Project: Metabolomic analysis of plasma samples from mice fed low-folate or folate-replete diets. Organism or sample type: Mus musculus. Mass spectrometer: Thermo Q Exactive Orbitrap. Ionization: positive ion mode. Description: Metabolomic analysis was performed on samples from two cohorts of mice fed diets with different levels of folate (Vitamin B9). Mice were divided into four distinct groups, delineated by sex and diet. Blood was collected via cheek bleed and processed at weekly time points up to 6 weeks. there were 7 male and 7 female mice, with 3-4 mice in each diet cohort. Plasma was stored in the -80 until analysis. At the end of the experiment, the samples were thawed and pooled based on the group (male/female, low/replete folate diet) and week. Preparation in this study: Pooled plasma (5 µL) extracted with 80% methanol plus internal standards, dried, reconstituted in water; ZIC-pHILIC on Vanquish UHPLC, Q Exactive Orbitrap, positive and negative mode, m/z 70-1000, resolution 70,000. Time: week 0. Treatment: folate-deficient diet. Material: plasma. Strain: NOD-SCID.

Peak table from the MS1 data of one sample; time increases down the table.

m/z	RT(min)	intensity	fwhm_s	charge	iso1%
315.906	18.00	1.4e5	16	-	-
252.025	18.01	7.2e5	25	-	-
152.128	18.01	2.5e5	362	-	-
194.115	18.03	3.8e5	35	-	-
274.792	18.03	1.3e5	6	-	-
362.023	18.05	1.7e5	12	-	-
317.997	18.05	1.3e5	27	-	-
180.964	18.07	2.1e5	30	-	-
111.055	18.07	1.6e5	282	-	-
256.059	18.09	3.5e5	30	-	-
236.073	18.11	3.3e5	152	-	-
100.076	18.11	1.9e5	9	-	-
250.178	18.11	1.2e5	11	-	-
582.272	18.11	1.1e5	22	-	-
89.060	18.13	7.7e5	388	-	-
218.944	18.13	1.8e5	13	-	-
84.911	18.15	2.3e5	11	-	-
324.908	18.17	9.2e5	13	-	-
128.994	18.17	2.0e5	5	-	-
192.965	18.19	5.8e5	13	-	-
152.972	18.19	3.1e5	17	-	-
364.900	18.21	5.9e5	14	-	-
430.872	18.21	4.7e5	14	-	-
228.007	18.21	4.6e5	14	-	-
470.865	18.21	3.2e5	13	-	-
536.837	18.21	2.4e5	14	-	-
642.800	18.21	1.6e5	12	-	-
576.828	18.21	1.3e5	13	-	-
408.890	18.21	1.3e5	9	-	-
182.949	18.21	1.1e5	13	-	-
748.764	18.21	1.1e5	7	-	-
111.979	18.23	1.4e5	14	-	-
520.863	18.23	1.3e5	8	-	-
165.113	18.23	1.2e5	125	-	-
250.892	18.25	7.8e5	13	-	-
348.927	18.25	2.2e5	10	-	-
257.936	18.25	1.1e5	16	-	-
242.963	18.27	3.3e5	12	-	-
308.934	18.27	2.1e5	10	-	-
414.898	18.27	1.9e5	10	-	-
